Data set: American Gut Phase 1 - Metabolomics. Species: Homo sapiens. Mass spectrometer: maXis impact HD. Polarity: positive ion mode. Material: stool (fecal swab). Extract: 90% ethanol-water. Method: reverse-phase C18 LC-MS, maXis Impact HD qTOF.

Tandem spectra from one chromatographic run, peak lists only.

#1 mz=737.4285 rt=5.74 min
pic 89.059 intensité 0.05, pic 177.112 intensité 0.04, pic 199.051 intensité 0.04, pic 226.122 intensité 0.04, pic 371.163 intensité 0.05, pic 385.175 intensité 0.08, pic 679.331 intensité 0.07, pic 679.424 intensité 0.06, pic 735.482 intensité 0.19, pic 737.430 intensité 1.00

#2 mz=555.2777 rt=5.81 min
pic 133.100 intensité 0.08, pic 159.119 intensité 0.19, pic 171.140 intensité 0.07, pic 177.129 intensité 0.07, pic 375.220 intensité 0.07, pic 495.256 intensité 0.23, pic 496.262 intensité 0.12, pic 553.286 intensité 0.08, pic 553.339 intensité 0.16, pic 555.277 intensité 1.00

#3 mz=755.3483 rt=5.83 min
pic 313.216 intensité 0.10, pic 513.287 intensité 0.16, pic 633.323 intensité 0.13, pic 635.296 intensité 0.13, pic 693.345 intensité 0.25, pic 694.351 intensité 0.17, pic 695.334 intensité 0.18, pic 696.337 intensité 0.12, pic 753.363 intensité 1.00, pic 755.347 intensité 0.79

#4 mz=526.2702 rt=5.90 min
pic 203.178 intensité 0.35, pic 285.185 intensité 0.17, pic 345.206 intensité 0.38, pic 405.225 intensité 0.67, pic 406.227 intensité 0.22, pic 465.246 intensité 0.91, pic 466.251 intensité 0.26, pic 523.288 intensité 0.23, pic 524.300 intensité 0.19, pic 526.268 intensité 1.00

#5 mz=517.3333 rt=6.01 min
pic 95.086 intensité 0.05, pic 203.179 intensité 0.10, pic 381.260 intensité 0.06, pic 395.243 intensité 0.07, pic 441.289 intensité 0.08, pic 443.287 intensité 0.06, pic 468.810 intensité 0.06, pic 514.297 intensité 0.06, pic 515.369 intensité 0.06, pic 517.333 intensité 1.00

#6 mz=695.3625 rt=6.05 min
pic 255.210 intensité 0.13, pic 315.233 intensité 0.13, pic 515.295 intensité 0.16, pic 552.545 intensité 0.12, pic 635.335 intensité 0.24, pic 637.324 intensité 0.20, pic 638.318 intensité 0.12, pic 693.395 intensité 0.15, pic 693.443 intensité 0.13, pic 695.357 intensité 1.00

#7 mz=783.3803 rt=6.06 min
pic 171.133 intensité 0.13, pic 543.295 intensité 0.20, pic 603.307 intensité 0.16, pic 721.381 intensité 0.14, pic 722.385 intensité 0.15, pic 723.378 intensité 0.19, pic 779.393 intensité 0.15, pic 781.403 intensité 0.61, pic 781.518 intensité 0.17, pic 783.379 intensité 1.00

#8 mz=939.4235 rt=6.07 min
pic 131.091 intensité 0.08, pic 459.240 intensité 0.11, pic 519.275 intensité 0.10, pic 599.115 intensité 0.62, pic 600.112 intensité 0.11, pic 601.140 intensité 0.09, pic 819.384 intensité 0.14, pic 827.524 intensité 0.08, pic 937.451 intensité 0.08, pic 939.414 intensité 1.00

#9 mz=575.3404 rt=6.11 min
pic 89.058 intensité 0.07, pic 133.087 intensité 0.03, pic 146.095 intensité 0.03, pic 150.024 intensité 0.03, pic 198.107 intensité 0.03, pic 385.087 intensité 0.04, pic 459.297 intensité 0.03, pic 572.412 intensité 0.03, pic 573.360 intensité 0.06, pic 575.341 intensité 1.00

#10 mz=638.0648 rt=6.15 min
pic 89.058 intensité 1.00, pic 133.086 intensité 0.94, pic 177.111 intensité 0.61, pic 188.104 intensité 0.24, pic 210.116 intensité 0.23, pic 247.204 intensité 0.25, pic 635.394 intensité 0.32, pic 636.073 intensité 0.30, pic 636.408 intensité 0.38, pic 638.058 intensité 0.68

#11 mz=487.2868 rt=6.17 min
pic 89.059 intensité 0.08, pic 95.084 intensité 0.04, pic 121.066 intensité 0.09, pic 123.115 intensité 0.03, pic 133.084 intensité 0.11, pic 139.102 intensité 0.03, pic 177.107 intensité 0.03, pic 385.176 intensité 0.04, pic 485.308 intensité 0.06, pic 487.289 intensité 1.00

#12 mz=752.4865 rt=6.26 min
pic 133.085 intensité 0.01, pic 227.201 intensité 0.02, pic 228.203 intensité 0.02, pic 551.304 intensité 0.02, pic 749.451 intensité 0.01, pic 749.954 intensité 0.02, pic 752.486 intensité 1.00

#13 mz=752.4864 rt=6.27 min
pic 227.200 intensité 0.02, pic 228.204 intensité 0.02, pic 551.305 intensité 0.03, pic 752.486 intensité 1.00

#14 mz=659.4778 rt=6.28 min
pic 89.059 intensité 0.05, pic 133.085 intensité 0.06, pic 177.111 intensité 0.02, pic 227.200 intensité 1.00, pic 228.204 intensité 0.15, pic 463.251 intensité 0.02, pic 641.448 intensité 0.10, pic 642.450 intensité 0.03, pic 659.477 intensité 0.15

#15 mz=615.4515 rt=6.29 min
pic 89.059 intensité 0.05, pic 133.085 intensité 0.05, pic 177.111 intensité 0.02, pic 227.200 intensité 1.00, pic 228.204 intensité 0.16, pic 597.421 intensité 0.14, pic 598.424 intensité 0.05, pic 615.451 intensité 0.16

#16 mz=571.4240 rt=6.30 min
pic 89.059 intensité 0.04, pic 133.086 intensité 0.04, pic 177.111 intensité 0.02, pic 227.200 intensité 1.00, pic 228.204 intensité 0.15, pic 553.395 intensité 0.16, pic 554.397 intensité 0.05, pic 571.425 intensité 0.09

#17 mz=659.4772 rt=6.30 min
pic 89.059 intensité 0.05, pic 133.085 intensité 0.05, pic 227.200 intensité 1.00, pic 228.204 intensité 0.18, pic 597.419 intensité 0.02, pic 641.448 intensité 0.09, pic 642.450 intensité 0.03, pic 659.478 intensité 0.15

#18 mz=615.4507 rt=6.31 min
pic 89.059 intensité 0.04, pic 133.085 intensité 0.05, pic 227.200 intensité 1.00, pic 228.204 intensité 0.15, pic 597.421 intensité 0.11, pic 598.424 intensité 0.04, pic 615.451 intensité 0.11

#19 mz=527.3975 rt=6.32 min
pic 89.059 intensité 0.03, pic 133.085 intensité 0.04, pic 227.200 intensité 1.00, pic 228.203 intensité 0.15, pic 509.368 intensité 0.17, pic 510.372 intensité 0.05, pic 527.397 intensité 0.05

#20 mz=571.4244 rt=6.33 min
pic 89.059 intensité 0.03, pic 133.086 intensité 0.04, pic 227.200 intensité 1.00, pic 228.203 intensité 0.15, pic 553.394 intensité 0.14, pic 554.399 intensité 0.05, pic 571.423 intensité 0.08

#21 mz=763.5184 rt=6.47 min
pic 89.057 intensité 0.03, pic 133.085 intensité 0.03, pic 227.200 intensité 0.03, pic 310.281 intensité 0.03, pic 705.437 intensité 0.04, pic 759.488 intensité 0.05, pic 760.501 intensité 0.04, pic 760.978 intensité 0.02, pic 761.493 intensité 0.16, pic 763.518 intensité 1.00

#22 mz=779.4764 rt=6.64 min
pic 131.071 intensité 0.06, pic 133.083 intensité 0.03, pic 177.115 intensité 0.04, pic 227.201 intensité 0.11, pic 325.272 intensité 0.05, pic 775.521 intensité 0.05, pic 776.500 intensité 0.04, pic 777.434 intensité 0.04, pic 777.501 intensité 0.05, pic 779.477 intensité 1.00

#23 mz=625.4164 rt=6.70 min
pic 227.201 intensité 0.30, pic 228.203 intensité 0.06, pic 267.941 intensité 0.04, pic 325.275 intensité 0.04, pic 393.969 intensité 0.04, pic 475.993 intensité 0.04, pic 540.005 intensité 0.07, pic 558.014 intensité 0.05, pic 622.028 intensité 1.00, pic 623.032 intensité 0.28

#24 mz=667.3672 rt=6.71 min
pic 89.058 intensité 0.07, pic 307.263 intensité 0.19, pic 325.272 intensité 0.16, pic 487.297 intensité 0.11, pic 547.329 intensité 0.17, pic 548.330 intensité 0.08, pic 607.348 intensité 0.24, pic 664.436 intensité 0.12, pic 665.389 intensité 0.27, pic 667.367 intensité 1.00

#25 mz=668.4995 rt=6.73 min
pic 307.262 intensité 0.66, pic 325.275 intensité 0.78, pic 427.282 intensité 0.24, pic 487.303 intensité 0.41, pic 547.324 intensité 0.56, pic 607.346 intensité 1.00, pic 608.350 intensité 0.29, pic 665.387 intensité 0.91, pic 666.386 intensité 0.48, pic 668.496 intensité 0.73

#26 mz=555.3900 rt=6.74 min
pic 177.111 intensité 0.03, pic 227.201 intensité 1.00, pic 228.205 intensité 0.15, pic 255.232 intensité 0.20, pic 256.238 intensité 0.05, pic 257.231 intensité 0.04, pic 509.363 intensité 0.03, pic 553.296 intensité 0.04, pic 553.363 intensité 0.04, pic 555.389 intensité 0.14

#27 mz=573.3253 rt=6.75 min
pic 133.084 intensité 0.07, pic 177.107 intensité 0.05, pic 227.202 intensité 0.09, pic 255.232 intensité 0.26, pic 256.233 intensité 0.07, pic 501.304 intensité 0.07, pic 570.329 intensité 0.05, pic 570.362 intensité 0.06, pic 571.344 intensité 0.06, pic 573.328 intensité 1.00

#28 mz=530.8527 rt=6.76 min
pic 89.059 intensité 0.09, pic 133.085 intensité 0.08, pic 188.106 intensité 0.04, pic 255.232 intensité 1.00, pic 256.235 intensité 0.16, pic 457.276 intensité 0.09, pic 522.341 intensité 0.08, pic 522.847 intensité 0.05, pic 529.298 intensité 0.63, pic 530.856 intensité 0.05

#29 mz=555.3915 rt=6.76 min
pic 89.059 intensité 0.03, pic 133.085 intensité 0.04, pic 227.201 intensité 1.00, pic 228.204 intensité 0.12, pic 255.232 intensité 0.15, pic 256.233 intensité 0.03, pic 257.229 intensité 0.03, pic 509.371 intensité 0.04, pic 553.336 intensité 0.05, pic 555.396 intensité 0.09

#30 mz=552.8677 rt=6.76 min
pic 89.059 intensité 0.03, pic 133.087 intensité 0.06, pic 177.111 intensité 0.03, pic 227.200 intensité 1.00, pic 228.205 intensité 0.11, pic 255.232 intensité 0.17, pic 256.236 intensité 0.04, pic 545.366 intensité 0.02, pic 551.316 intensité 0.03, pic 552.864 intensité 0.03

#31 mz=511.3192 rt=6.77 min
pic 89.059 intensité 0.09, pic 133.087 intensité 0.08, pic 177.112 intensité 0.05, pic 227.200 intensité 0.61, pic 228.203 intensité 0.12, pic 255.232 intensité 0.77, pic 256.235 intensité 0.16, pic 508.838 intensité 0.04, pic 509.344 intensité 0.04, pic 511.318 intensité 1.00

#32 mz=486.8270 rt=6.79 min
pic 89.058 intensité 0.10, pic 133.085 intensité 0.11, pic 177.112 intensité 0.04, pic 210.120 intensité 0.03, pic 211.206 intensité 0.05, pic 255.231 intensité 1.00, pic 256.235 intensité 0.15, pic 413.252 intensité 0.03, pic 478.319 intensité 0.03, pic 485.273 intensité 0.15

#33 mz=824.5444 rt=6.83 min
pic 255.231 intensité 0.02, pic 256.235 intensité 0.03, pic 595.331 intensité 0.03, pic 820.590 intensité 0.02, pic 824.544 intensité 1.00

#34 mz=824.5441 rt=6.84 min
pic 255.232 intensité 0.03, pic 256.235 intensité 0.02, pic 595.328 intensité 0.02, pic 820.592 intensité 0.02, pic 821.597 intensité 0.01, pic 824.544 intensité 1.00

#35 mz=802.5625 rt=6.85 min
pic 89.059 intensité 0.07, pic 133.086 intensité 0.08, pic 177.111 intensité 0.05, pic 221.138 intensité 0.02, pic 255.232 intensité 1.00, pic 256.235 intensité 0.17, pic 387.311 intensité 0.03, pic 802.564 intensité 0.08

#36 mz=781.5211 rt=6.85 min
pic 779.515 intensité 1.00, pic 781.522 intensité 0.11

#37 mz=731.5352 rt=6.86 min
pic 89.059 intensité 0.05, pic 133.085 intensité 0.06, pic 177.112 intensité 0.03, pic 255.232 intensité 1.00, pic 256.235 intensité 0.18, pic 257.238 intensité 0.02, pic 507.281 intensité 0.02, pic 713.506 intensité 0.12, pic 714.508 intensité 0.04, pic 731.536 intensité 0.33

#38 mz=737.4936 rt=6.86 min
pic 735.488 intensité 1.00, pic 737.494 intensité 0.10

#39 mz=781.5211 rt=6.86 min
pic 779.514 intensité 1.00, pic 781.520 intensité 0.11

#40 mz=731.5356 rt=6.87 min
pic 89.059 intensité 0.05, pic 133.085 intensité 0.07, pic 177.112 intensité 0.03, pic 255.232 intensité 1.00, pic 256.235 intensité 0.17, pic 507.278 intensité 0.02, pic 713.505 intensité 0.10, pic 714.509 intensité 0.04, pic 731.536 intensité 0.29

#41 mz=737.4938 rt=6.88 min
pic 735.488 intensité 1.00, pic 737.495 intensité 0.10

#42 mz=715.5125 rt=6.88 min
pic 89.059 intensité 0.06, pic 133.085 intensité 0.07, pic 177.112 intensité 0.04, pic 255.232 intensité 1.00, pic 256.235 intensité 0.18, pic 387.310 intensité 0.02, pic 713.505 intensité 0.12

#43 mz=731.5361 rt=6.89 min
pic 89.059 intensité 0.05, pic 133.085 intensité 0.07, pic 177.113 intensité 0.03, pic 255.232 intensité 1.00, pic 256.235 intensité 0.17, pic 507.276 intensité 0.02, pic 713.509 intensité 0.06, pic 714.506 intensité 0.02, pic 731.535 intensité 0.16

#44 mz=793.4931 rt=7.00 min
pic 199.132 intensité 0.11, pic 463.253 intensité 0.13, pic 535.275 intensité 0.21, pic 563.306 intensité 0.12, pic 635.361 intensité 0.85, pic 636.366 intensité 0.31, pic 651.357 intensité 0.94, pic 652.363 intensité 0.32, pic 791.480 intensité 0.18, pic 793.491 intensité 1.00

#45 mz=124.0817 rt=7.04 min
pic 83.060 intensité 1.00, pic 97.073 intensité 0.76

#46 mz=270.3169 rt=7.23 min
pic 173.114 intensité 0.32, pic 201.104 intensité 0.28, pic 204.053 intensité 0.30, pic 228.231 intensité 1.00, pic 230.133 intensité 0.30

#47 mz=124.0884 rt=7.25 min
pic 84.059 intensité 0.04, pic 106.059 intensité 0.04, pic 107.060 intensité 0.04, pic 124.087 intensité 1.00

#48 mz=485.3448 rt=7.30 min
pic 101.096 intensité 0.04, pic 124.079 intensité 0.05, pic 127.108 intensité 0.04, pic 243.111 intensité 0.05, pic 254.142 intensité 0.04, pic 303.150 intensité 0.04, pic 367.265 intensité 0.05, pic 482.347 intensité 0.05, pic 483.329 intensité 0.11, pic 485.344 intensité 1.00

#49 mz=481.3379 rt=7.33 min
pic 89.058 intensité 0.22, pic 133.086 intensité 0.22, pic 177.113 intensité 0.11, pic 221.137 intensité 0.04, pic 239.237 intensité 0.03, pic 283.263 intensité 1.00, pic 284.266 intensité 0.16, pic 285.266 intensité 0.02, pic 479.334 intensité 0.14

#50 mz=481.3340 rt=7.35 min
pic 87.044 intensité 0.03, pic 89.059 intensité 0.21, pic 131.069 intensité 0.02, pic 133.085 intensité 0.18, pic 177.112 intensité 0.10, pic 221.139 intensité 0.04, pic 283.263 intensité 1.00, pic 284.266 intensité 0.21, pic 470.318 intensité 0.03, pic 479.337 intensité 0.04

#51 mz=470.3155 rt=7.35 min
pic 80.057 intensité 0.03, pic 89.059 intensité 0.11, pic 109.099 intensité 0.03, pic 123.110 intensité 0.03, pic 188.103 intensité 0.04, pic 189.107 intensité 0.03, pic 239.237 intensité 0.07, pic 283.263 intensité 1.00, pic 284.267 intensité 0.20, pic 470.317 intensité 0.13

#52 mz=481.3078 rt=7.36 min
pic 89.059 intensité 0.08, pic 133.085 intensité 0.11, pic 175.094 intensité 0.01, pic 177.112 intensité 0.07, pic 239.236 intensité 0.02, pic 283.263 intensité 0.51, pic 284.267 intensité 0.15, pic 285.270 intensité 0.01, pic 479.333 intensité 0.02, pic 481.307 intensité 1.00

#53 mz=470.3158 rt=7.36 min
pic 89.058 intensité 0.07, pic 95.087 intensité 0.05, pic 133.087 intensité 0.05, pic 166.091 intensité 0.04, pic 177.108 intensité 0.03, pic 239.235 intensité 0.09, pic 283.263 intensité 1.00, pic 284.266 intensité 0.18, pic 285.271 intensité 0.04, pic 470.319 intensité 0.10

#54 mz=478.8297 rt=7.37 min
pic 89.059 intensité 0.10, pic 133.084 intensité 0.16, pic 166.089 intensité 0.04, pic 171.138 intensité 0.03, pic 177.112 intensité 0.06, pic 221.136 intensité 0.03, pic 239.242 intensité 0.04, pic 283.264 intensité 1.00, pic 284.265 intensité 0.16, pic 470.321 intensité 0.04

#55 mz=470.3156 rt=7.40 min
pic 89.055 intensité 0.08, pic 131.073 intensité 0.10, pic 133.083 intensité 0.07, pic 146.097 intensité 0.06, pic 175.095 intensité 0.05, pic 189.107 intensité 0.04, pic 239.237 intensité 0.12, pic 283.262 intensité 1.00, pic 284.266 intensité 0.14, pic 326.016 intensité 0.05

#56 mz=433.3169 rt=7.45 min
pic 82.073 intensité 0.12, pic 98.984 intensité 0.28, pic 109.100 intensité 0.06, pic 172.018 intensité 0.06, pic 183.043 intensité 0.05, pic 199.170 intensité 0.06, pic 255.232 intensité 1.00, pic 256.238 intensité 0.20, pic 288.071 intensité 0.06, pic 377.257 intensité 0.06

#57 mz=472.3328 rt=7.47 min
pic 83.087 intensité 0.12, pic 89.058 intensité 0.29, pic 121.101 intensité 0.15, pic 124.081 intensité 0.10, pic 133.085 intensité 0.43, pic 175.101 intensité 0.09, pic 177.110 intensité 0.18, pic 309.277 intensité 1.00, pic 310.279 intensité 0.23, pic 410.193 intensité 0.09

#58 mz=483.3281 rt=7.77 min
pic 81.067 intensité 0.02, pic 143.107 intensité 0.03, pic 240.890 intensité 0.02, pic 300.223 intensité 0.02, pic 323.055 intensité 0.02, pic 339.193 intensité 0.02, pic 480.342 intensité 0.03, pic 481.278 intensité 0.02, pic 481.352 intensité 1.00, pic 483.330 intensité 0.33

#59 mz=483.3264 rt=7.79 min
pic 86.062 intensité 0.04, pic 117.095 intensité 0.04, pic 135.119 intensité 0.04, pic 144.103 intensité 0.03, pic 201.165 intensité 0.04, pic 351.203 intensité 0.05, pic 463.424 intensité 0.04, pic 481.264 intensité 0.04, pic 481.350 intensité 1.00, pic 483.329 intensité 0.34

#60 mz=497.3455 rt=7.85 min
pic 89.062 intensité 0.09, pic 133.087 intensité 0.11, pic 311.293 intensité 0.27, pic 312.295 intensité 0.05, pic 494.313 intensité 0.21, pic 494.564 intensité 0.17, pic 494.815 intensité 0.28, pic 495.315 intensité 0.09, pic 495.563 intensité 0.15, pic 497.342 intensité 1.00

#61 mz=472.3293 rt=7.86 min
pic 89.058 intensité 0.17, pic 117.093 intensité 0.19, pic 171.137 intensité 1.00, pic 172.137 intensité 0.15, pic 199.164 intensité 0.29, pic 227.204 intensité 0.50, pic 311.289 intensité 0.29, pic 469.307 intensité 0.15, pic 469.345 intensité 0.31, pic 470.345 intensité 0.24

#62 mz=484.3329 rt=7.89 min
pic 83.085 intensité 0.03, pic 85.100 intensité 0.05, pic 89.059 intensité 0.05, pic 95.084 intensité 0.06, pic 166.092 intensité 0.04, pic 267.269 intensité 0.05, pic 311.294 intensité 1.00, pic 312.298 intensité 0.21, pic 313.299 intensité 0.04, pic 351.196 intensité 0.03

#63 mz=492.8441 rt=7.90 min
pic 81.071 intensité 0.03, pic 87.043 intensité 0.04, pic 89.058 intensité 0.18, pic 133.085 intensité 0.18, pic 155.100 intensité 0.03, pic 177.113 intensité 0.10, pic 221.138 intensité 0.04, pic 267.270 intensité 0.02, pic 311.294 intensité 1.00, pic 312.301 intensité 0.14

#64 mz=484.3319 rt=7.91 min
pic 85.100 intensité 0.04, pic 89.058 intensité 0.04, pic 95.085 intensité 0.03, pic 97.100 intensité 0.03, pic 133.086 intensité 0.07, pic 166.091 intensité 0.03, pic 188.103 intensité 0.03, pic 267.268 intensité 0.05, pic 311.294 intensité 1.00, pic 312.297 intensité 0.21

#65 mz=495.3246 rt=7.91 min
pic 85.101 intensité 0.04, pic 89.059 intensité 0.21, pic 133.085 intensité 0.18, pic 155.099 intensité 0.05, pic 177.112 intensité 0.06, pic 221.137 intensité 0.05, pic 311.295 intensité 0.96, pic 312.297 intensité 0.24, pic 313.300 intensité 0.03, pic 495.323 intensité 1.00

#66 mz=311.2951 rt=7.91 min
pic 111.084 intensité 0.06, pic 172.106 intensité 0.06, pic 268.298 intensité 0.04, pic 295.227 intensité 0.06, pic 311.297 intensité 1.00

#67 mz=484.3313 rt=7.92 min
pic 81.069 intensité 0.04, pic 89.058 intensité 0.07, pic 133.085 intensité 0.04, pic 166.085 intensité 0.04, pic 188.099 intensité 0.05, pic 267.270 intensité 0.04, pic 311.294 intensité 1.00, pic 312.296 intensité 0.21, pic 313.296 intensité 0.05, pic 481.262 intensité 0.04

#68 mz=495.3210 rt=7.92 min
pic 89.059 intensité 0.15, pic 109.098 intensité 0.03, pic 133.085 intensité 0.12, pic 177.113 intensité 0.07, pic 221.140 intensité 0.04, pic 311.232 intensité 0.03, pic 311.294 intensité 0.53, pic 312.300 intensité 0.20, pic 313.298 intensité 0.04, pic 495.326 intensité 1.00

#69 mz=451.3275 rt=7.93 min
pic 89.059 intensité 0.32, pic 95.087 intensité 0.04, pic 133.085 intensité 0.30, pic 177.110 intensité 0.13, pic 221.141 intensité 0.04, pic 249.251 intensité 0.04, pic 265.160 intensité 0.04, pic 267.273 intensité 0.05, pic 311.294 intensité 1.00, pic 312.296 intensité 0.32

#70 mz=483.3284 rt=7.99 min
pic 80.047 intensité 0.06, pic 89.056 intensité 0.06, pic 133.030 intensité 0.09, pic 146.091 intensité 0.12, pic 245.229 intensité 0.10, pic 311.304 intensité 0.20, pic 361.316 intensité 0.09, pic 362.315 intensité 0.07, pic 480.546 intensité 0.08, pic 483.328 intensité 1.00

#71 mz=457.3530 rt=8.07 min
pic 99.042 intensité 0.05, pic 169.197 intensité 0.06, pic 191.172 intensité 0.07, pic 193.121 intensité 0.05, pic 309.242 intensité 0.07, pic 311.294 intensité 1.00, pic 312.295 intensité 0.11, pic 328.202 intensité 0.08, pic 414.219 intensité 0.05, pic 457.358 intensité 0.51

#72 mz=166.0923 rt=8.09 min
pic 122.077 intensité 0.16, pic 124.087 intensité 1.00

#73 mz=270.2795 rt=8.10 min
pic 85.099 intensité 0.12, pic 86.104 intensité 0.13, pic 230.150 intensité 0.13, pic 231.032 intensité 0.10, pic 270.281 intensité 1.00

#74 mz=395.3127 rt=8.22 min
pic 125.135 intensité 0.07, pic 173.135 intensité 0.05, pic 220.206 intensité 0.05, pic 265.248 intensité 0.05, pic 355.168 intensité 0.04, pic 377.336 intensité 0.05, pic 392.468 intensité 0.08, pic 393.207 intensité 0.17, pic 393.448 intensité 0.06, pic 395.311 intensité 1.00

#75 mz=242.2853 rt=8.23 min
pic 85.100 intensité 0.13, pic 139.083 intensité 0.06, pic 169.193 intensité 0.04, pic 171.117 intensité 0.06, pic 226.063 intensité 0.04, pic 242.288 intensité 1.00

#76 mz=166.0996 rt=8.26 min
pic 124.087 intensité 0.52, pic 125.082 intensité 0.11, pic 125.966 intensité 0.06, pic 148.083 intensité 0.04, pic 150.059 intensité 0.04, pic 164.079 intensité 0.06, pic 166.097 intensité 1.00

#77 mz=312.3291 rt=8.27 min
pic 99.062 intensité 0.03, pic 113.094 intensité 0.03, pic 160.122 intensité 0.03, pic 165.114 intensité 0.02, pic 175.115 intensité 0.03, pic 228.233 intensité 0.03, pic 229.029 intensité 0.04, pic 254.958 intensité 0.03, pic 310.306 intensité 0.11, pic 312.327 intensité 1.00

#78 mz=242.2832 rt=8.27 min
pic 85.102 intensité 0.08, pic 121.108 intensité 0.08, pic 200.062 intensité 0.04, pic 219.874 intensité 0.04, pic 242.282 intensité 1.00

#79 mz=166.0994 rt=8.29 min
pic 81.046 intensité 0.08, pic 84.046 intensité 0.07, pic 107.087 intensité 0.08, pic 124.085 intensité 0.87, pic 125.069 intensité 0.06, pic 125.092 intensité 0.05, pic 142.964 intensité 0.05, pic 166.097 intensité 1.00

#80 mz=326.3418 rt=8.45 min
pic 124.084 intensité 0.06, pic 125.136 intensité 0.07, pic 174.958 intensité 0.07, pic 186.225 intensité 0.06, pic 201.165 intensité 0.06, pic 267.285 intensité 0.05, pic 282.940 intensité 0.06, pic 284.292 intensité 0.53, pic 285.298 intensité 0.16, pic 326.344 intensité 1.00

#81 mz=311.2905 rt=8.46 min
pic 95.084 intensité 0.79, pic 98.980 intensité 0.96, pic 165.028 intensité 0.88, pic 244.725 intensité 0.67, pic 250.108 intensité 0.83, pic 267.212 intensité 0.79, pic 270.282 intensité 0.67, pic 309.120 intensité 1.00

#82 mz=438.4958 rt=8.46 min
pic 89.057 intensité 0.11, pic 98.983 intensité 1.00, pic 100.990 intensité 0.13, pic 101.060 intensité 0.11, pic 116.059 intensité 0.16, pic 139.143 intensité 0.09, pic 173.123 intensité 0.10, pic 271.063 intensité 0.08, pic 287.165 intensité 0.09, pic 436.173 intensité 0.09

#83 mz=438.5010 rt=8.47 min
pic 98.983 intensité 0.80, pic 103.038 intensité 0.06, pic 118.996 intensité 0.06, pic 136.087 intensité 0.06, pic 199.168 intensité 0.08, pic 273.714 intensité 0.07, pic 283.171 intensité 0.10, pic 419.333 intensité 0.07, pic 422.946 intensité 0.10, pic 438.504 intensité 1.00

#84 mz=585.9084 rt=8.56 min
pic 86.059 intensité 0.06, pic 115.110 intensité 0.06, pic 117.092 intensité 0.13, pic 173.150 intensité 0.06, pic 199.168 intensité 0.09, pic 215.121 intensité 0.07, pic 227.200 intensité 1.00, pic 228.205 intensité 0.15, pic 301.202 intensité 0.06, pic 585.916 intensité 0.10

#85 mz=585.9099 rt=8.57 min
pic 86.057 intensité 0.16, pic 115.109 intensité 0.18, pic 117.091 intensité 0.20, pic 175.133 intensité 0.28, pic 199.167 intensité 0.38, pic 227.200 intensité 1.00, pic 228.203 intensité 0.16, pic 349.254 intensité 0.14, pic 583.388 intensité 0.13, pic 585.910 intensité 0.69

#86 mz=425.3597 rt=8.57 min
pic 115.052 intensité 0.06, pic 133.079 intensité 0.08, pic 193.138 intensité 0.05, pic 199.177 intensité 0.05, pic 223.061 intensité 0.07, pic 324.287 intensité 0.07, pic 393.340 intensité 0.05, pic 423.208 intensité 0.09, pic 423.312 intensité 0.10, pic 425.365 intensité 1.00

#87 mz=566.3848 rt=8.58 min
pic 89.057 intensité 0.08, pic 117.091 intensité 0.10, pic 183.174 intensité 0.07, pic 227.202 intensité 1.00, pic 228.205 intensité 0.10, pic 282.277 intensité 0.09, pic 311.295 intensité 0.08, pic 312.295 intensité 0.10, pic 563.895 intensité 0.15, pic 564.397 intensité 0.08

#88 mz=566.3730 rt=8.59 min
pic 199.167 intensité 0.05, pic 227.200 intensité 0.43, pic 228.203 intensité 0.06, pic 255.234 intensité 0.05, pic 287.147 intensité 0.05, pic 310.314 intensité 0.08, pic 311.290 intensité 0.07, pic 539.636 intensité 0.04, pic 564.377 intensité 0.05, pic 566.371 intensité 1.00

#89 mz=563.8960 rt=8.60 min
pic 85.103 intensité 0.10, pic 133.088 intensité 0.18, pic 171.138 intensité 0.12, pic 227.200 intensité 1.00, pic 228.207 intensité 0.20, pic 255.227 intensité 0.16, pic 282.283 intensité 0.12, pic 311.294 intensité 0.22, pic 561.326 intensité 0.29, pic 563.903 intensité 0.18

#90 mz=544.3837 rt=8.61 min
pic 153.001 intensité 0.05, pic 183.177 intensité 0.07, pic 199.167 intensité 0.07, pic 227.199 intensité 1.00, pic 227.269 intensité 0.05, pic 228.203 intensité 0.30, pic 324.226 intensité 0.05, pic 409.274 intensité 0.07, pic 541.358 intensité 0.05, pic 541.401 intensité 0.10

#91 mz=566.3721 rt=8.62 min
pic 171.141 intensité 0.09, pic 198.777 intensité 0.04, pic 227.203 intensité 0.37, pic 282.281 intensité 0.15, pic 310.312 intensité 0.07, pic 311.297 intensité 0.10, pic 563.343 intensité 0.05, pic 563.900 intensité 0.07, pic 564.396 intensité 0.10, pic 566.376 intensité 1.00

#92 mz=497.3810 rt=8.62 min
pic 95.085 intensité 0.07, pic 98.983 intensité 0.11, pic 170.158 intensité 0.04, pic 243.257 intensité 0.03, pic 267.162 intensité 0.04, pic 282.275 intensité 0.03, pic 458.350 intensité 0.03, pic 494.568 intensité 0.61, pic 495.568 intensité 0.43, pic 497.383 intensité 1.00

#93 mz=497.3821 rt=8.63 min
pic 83.085 intensité 0.05, pic 98.984 intensité 0.05, pic 227.202 intensité 0.11, pic 449.230 intensité 0.06, pic 477.421 intensité 0.07, pic 494.506 intensité 0.06, pic 494.567 intensité 1.00, pic 495.326 intensité 0.06, pic 495.571 intensité 0.68, pic 497.379 intensité 0.88

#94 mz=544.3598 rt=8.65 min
pic 81.031 intensité 0.10, pic 214.161 intensité 0.06, pic 227.199 intensité 0.35, pic 283.266 intensité 0.07, pic 311.293 intensité 0.08, pic 484.344 intensité 0.07, pic 485.395 intensité 0.06, pic 541.857 intensité 0.07, pic 542.375 intensité 0.11, pic 544.362 intensité 1.00

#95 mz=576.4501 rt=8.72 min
pic 87.080 intensité 0.04, pic 131.070 intensité 0.06, pic 171.137 intensité 0.64, pic 175.129 intensité 0.06, pic 199.169 intensité 0.12, pic 227.196 intensité 0.11, pic 255.231 intensité 1.00, pic 256.236 intensité 0.08, pic 341.354 intensité 0.04, pic 573.415 intensité 0.05

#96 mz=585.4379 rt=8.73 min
pic 117.052 intensité 0.09, pic 255.240 intensité 0.06, pic 282.270 intensité 0.07, pic 283.266 intensité 0.07, pic 302.814 intensité 0.07, pic 561.437 intensité 0.07, pic 580.407 intensité 0.09, pic 581.885 intensité 0.06, pic 583.419 intensité 0.16, pic 585.433 intensité 1.00

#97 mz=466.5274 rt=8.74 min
pic 79.051 intensité 0.50, pic 81.071 intensité 0.56, pic 85.105 intensité 0.56, pic 102.132 intensité 0.67, pic 149.133 intensité 1.00, pic 183.179 intensité 0.54, pic 227.190 intensité 0.76, pic 299.059 intensité 0.41, pic 329.188 intensité 0.54, pic 405.310 intensité 0.43

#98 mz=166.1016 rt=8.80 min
pic 84.040 intensité 0.08, pic 121.030 intensité 0.05, pic 124.085 intensité 1.00, pic 125.075 intensité 0.14, pic 125.085 intensité 0.16, pic 148.085 intensité 0.06

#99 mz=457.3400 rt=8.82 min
pic 201.121 intensité 0.07, pic 221.140 intensité 0.06, pic 246.094 intensité 0.06, pic 311.289 intensité 0.12, pic 354.232 intensité 0.06, pic 445.994 intensité 0.05, pic 454.004 intensité 0.05, pic 454.374 intensité 0.05, pic 455.344 intensité 0.10, pic 457.336 intensité 1.00

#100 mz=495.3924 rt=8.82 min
pic 85.099 intensité 0.05, pic 98.983 intensité 1.00, pic 172.132 intensité 0.05, pic 255.248 intensité 0.05, pic 267.172 intensité 0.23, pic 270.319 intensité 0.16, pic 435.355 intensité 0.13, pic 436.361 intensité 0.07, pic 457.350 intensité 0.14, pic 492.573 intensité 0.05
